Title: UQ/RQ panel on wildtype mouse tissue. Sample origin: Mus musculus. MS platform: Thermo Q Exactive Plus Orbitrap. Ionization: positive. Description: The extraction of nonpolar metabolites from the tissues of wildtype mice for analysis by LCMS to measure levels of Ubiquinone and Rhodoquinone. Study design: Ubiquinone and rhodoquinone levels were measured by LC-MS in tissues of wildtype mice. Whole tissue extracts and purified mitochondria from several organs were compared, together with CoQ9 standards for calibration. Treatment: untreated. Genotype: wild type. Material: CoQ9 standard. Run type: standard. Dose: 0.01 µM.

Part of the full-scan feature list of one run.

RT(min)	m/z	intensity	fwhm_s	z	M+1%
8.53	642.5	1.8e4	5	-	-
8.53	781.6	1.2e4	7	-	-
8.53	610.6	2.4e4	3	1	42
8.53	659.5	1.1e4	2	-	-
8.53	833.6	9.8e3	1	1	54
8.53	628.5	2.3e4	3	-	-
8.53	888.7	1.2e4	2	-	-
8.53	829.6	1.1e4	2	-	-
8.53	757.6	1.0e4	2	-	-
8.53	601.5	1.0e4	1	1	54
8.53	743.5	9.0e3	2	-	-
8.54	604.6	2.7e4	1	-	-
8.54	696.6	2.4e4	2	1	48
8.54	928.7	2.0e4	1	-	-
8.54	629.5	1.8e4	11	-	-
8.54	657.5	1.8e4	2	-	-
8.54	614.8	1.5e4	6	-	-
8.54	843.7	1.4e4	1	-	-
8.54	698.8	1.1e4	1	-	-
8.54	771.6	1.1e4	2	-	-
8.54	689.5	1.0e4	7	-	-
8.54	808.6	1.0e4	3	-	-
8.54	684.4	9.1e3	2	1	38
8.54	638.6	1.9e4	1	-	-
8.54	641.4	1.6e4	4	-	-
8.54	757.6	1.1e4	2	-	-
8.54	656.5	1.1e4	3	-	-
8.54	769.6	9.8e3	6	-	-
8.55	618.6	9.7e3	1	1	46
8.55	641.4	1.3e4	2	-	-
8.55	714.7	1.2e4	5	-	-
8.55	731.6	9.3e3	1	-	-
8.55	686.5	3.1e4	1	-	-
8.55	661.5	1.1e4	3	-	-
8.56	605.5	1.5e4	1	-	-
8.56	698.8	1.0e4	2	-	-
8.56	667.6	1.0e4	2	-	-
8.56	668.6	3.8e4	2	-	-
8.56	646.8	1.3e4	1	-	-
8.56	638.6	2.0e4	3	-	-
8.56	829.6	1.0e4	1	-	-
8.57	657.5	1.6e4	2	-	-
8.57	790.6	8.6e3	1	-	-
8.57	697.6	1.3e4	2	-	-
8.57	757.6	9.8e3	1	-	-
8.57	628.5	2.2e4	3	-	-
8.57	642.5	1.4e4	2	-	-
8.57	758.6	1.1e4	16	-	-
8.57	688.5	1.9e4	9	-	-
8.57	701.5	8.9e3	3	-	-
8.58	787.6	2.9e4	23	-	-
8.58	899.7	2.8e4	19	-	-
8.58	773.6	2.1e4	4	-	-
8.58	943.7	2.0e4	3	-	-
8.58	840.7	1.9e4	2	-	-
8.58	965.7	1.5e4	2	-	-
8.58	659.5	1.5e4	4	-	-
8.58	815.6	1.5e4	3	-	-
8.58	835.6	1.4e4	14	-	-
8.58	646.8	1.4e4	1	1	28
8.58	641.4	1.4e4	1	-	-
8.58	714.7	1.3e4	6	-	-
8.58	888.7	1.3e4	5	-	-
8.58	829.6	1.2e4	1	-	-
8.58	611.6	1.2e4	2	-	-
8.58	698.8	1.2e4	2	-	-
8.58	729.4	1.0e4	1	-	-
8.58	975.8	1.0e4	3	-	-
8.58	601.5	9.5e3	1	-	-
8.58	682.8	9.3e3	5	-	-
8.58	798.6	9.1e3	12	-	-
8.58	684.4	8.5e3	2	-	-
8.58	771.6	9.0e3	1	-	-
8.59	610.6	2.4e4	3	-	-
8.59	639.6	9.2e3	2	-	-
8.59	605.4	2.3e4	8	1	41
8.59	657.5	1.2e4	1	-	-
8.59	826.6	9.8e3	3	-	-
8.60	697.6	1.2e4	1	-	-
8.60	641.6	9.8e3	2	-	-
8.60	694.5	9.1e3	3	-	-
8.60	700.5	9.0e3	1	-	-
8.60	857.6	2.3e4	1	-	-
8.60	757.6	1.1e4	2	-	-
8.60	662.7	1.1e4	1	-	-
8.60	833.6	8.7e3	4	-	-
8.60	627.5	8.7e3	2	-	-
8.60	632.6	2.0e4	18	1	50
8.60	646.6	1.6e4	1	-	-
8.60	877.7	1.3e4	3	1	62
8.60	829.6	1.2e4	1	-	-
8.60	611.6	1.1e4	3	-	-
8.60	755.6	1.1e4	3	-	-
8.60	971.7	1.1e4	9	-	-
8.60	765.5	1.1e4	16	-	-
8.60	975.8	1.1e4	6	-	-
8.60	738.5	1.1e4	27	-	-
8.60	771.5	1.1e4	2	-	-
8.60	803.6	1.0e4	6	-	-
8.60	600.6	1.5e4	8	-	-
8.60	657.5	1.2e4	1	-	-
8.60	618.6	1.1e4	2	1	47
8.60	684.4	1.0e4	2	-	-
8.60	667.6	9.3e3	4	-	-
8.61	696.7	2.6e4	4	1	52
8.61	770.6	9.0e3	6	-	-
8.61	853.7	8.6e3	5	-	-
8.61	788.9	1.5e4	89	-	-
8.61	877.7	1.1e4	3	-	-
8.61	771.6	1.1e4	3	-	-
8.61	790.6	9.1e3	11	-	-
8.61	634.5	3.7e4	8	-	-
8.61	668.6	3.3e4	1	-	-
8.61	638.6	1.8e4	2	1	47
8.61	601.5	1.1e4	3	-	-
8.61	642.5	1.7e4	3	1	46
8.62	696.6	2.6e4	1	1	52
8.62	857.7	2.1e4	2	-	-
8.62	829.6	1.2e4	1	-	-
8.62	704.5	1.2e4	8	-	-
8.62	646.8	1.4e4	2	-	-
8.62	656.5	9.5e3	3	-	-
8.63	628.5	2.1e4	2	-	-
8.63	611.6	1.0e4	1	-	-
8.63	657.5	1.5e4	1	-	-
8.64	696.6	2.5e4	2	-	-
8.64	638.6	2.0e4	1	-	-
8.64	646.8	1.3e4	1	-	-
8.64	661.5	1.3e4	5	-	-
8.64	686.5	3.8e4	1	-	-
8.64	659.5	1.2e4	3	-	-
8.64	610.6	2.2e4	2	-	-
8.64	888.7	1.2e4	2	-	-
8.64	704.5	9.0e3	3	-	-
8.64	874.8	8.7e3	2	-	-
8.65	668.6	3.5e4	2	-	-
8.65	829.6	1.1e4	2	-	-
8.65	639.6	9.9e3	5	-	-
8.65	719.5	8.9e3	9	-	-
8.65	656.5	8.9e3	2	-	-
8.66	696.6	2.2e4	2	1	52
8.66	689.5	9.7e3	1	-	-
8.66	822.6	8.6e3	3	-	-
8.66	610.6	2.5e4	2	-	-
8.66	943.7	2.1e4	3	-	-
8.66	646.8	2.1e4	2	-	-
8.66	600.6	1.5e4	7	-	-
8.66	888.7	1.3e4	3	-	-
8.66	698.8	1.2e4	3	-	-
8.66	682.8	1.2e4	2	-	-
8.66	704.5	1.1e4	3	-	-
8.66	662.5	9.5e3	3	-	-
8.66	850.7	8.6e3	5	-	-
8.66	845.6	1.1e4	8	-	-
8.66	846.6	9.6e3	7	-	-
8.66	638.6	1.9e4	2	-	-
8.66	659.5	1.2e4	1	-	-
8.66	662.7	9.8e3	2	-	-
8.67	857.7	2.5e4	2	-	-
8.67	657.5	1.8e4	2	-	-
8.67	771.6	1.7e4	1	-	-
8.67	843.7	1.4e4	7	-	-
8.67	877.6	1.2e4	2	-	-
8.67	849.6	1.1e4	1	-	-
8.67	829.6	1.1e4	2	-	-
8.67	729.4	1.1e4	3	-	-
8.67	794.6	8.8e3	6	-	-
8.67	617.5	1.2e4	5	1	63
8.67	662.7	9.7e3	1	-	-
8.67	766.6	1.8e4	1	-	-
8.67	610.2	9.4e3	6	-	-
8.67	641.4	1.6e4	4	-	-
8.67	656.5	9.3e3	1	-	-
8.67	962.7	8.7e3	7	-	-
8.68	815.6	1.2e4	5	-	-
8.68	611.6	1.2e4	1	-	-
8.68	618.6	1.2e4	1	-	-
8.68	668.6	3.1e4	1	-	-
8.68	604.5	2.8e4	5	1	22
8.68	773.6	2.1e4	7	-	-
8.68	611.6	1.4e4	3	-	-
8.68	657.5	1.4e4	2	-	-
8.68	646.8	1.4e4	1	-	-
8.68	959.7	1.3e4	4	-	-
8.68	662.7	1.2e4	1	-	-
8.68	714.7	1.2e4	1	-	-
8.68	757.6	1.2e4	5	-	-
8.68	682.8	1.1e4	1	-	-
8.68	641.6	9.9e3	2	-	-
8.68	638.6	2.0e4	1	-	-
8.68	797.6	1.8e4	11	-	-
8.68	698.8	1.0e4	2	-	-
8.68	656.5	1.0e4	1	-	-
8.68	877.7	9.7e3	2	-	-
8.69	697.6	1.2e4	2	-	-
8.69	620.4	4.3e4	6	-	-
8.69	857.6	1.7e4	1	-	-
8.69	771.6	1.1e4	3	-	-
8.70	610.6	2.1e4	1	1	14
8.70	638.6	1.6e4	1	-	-
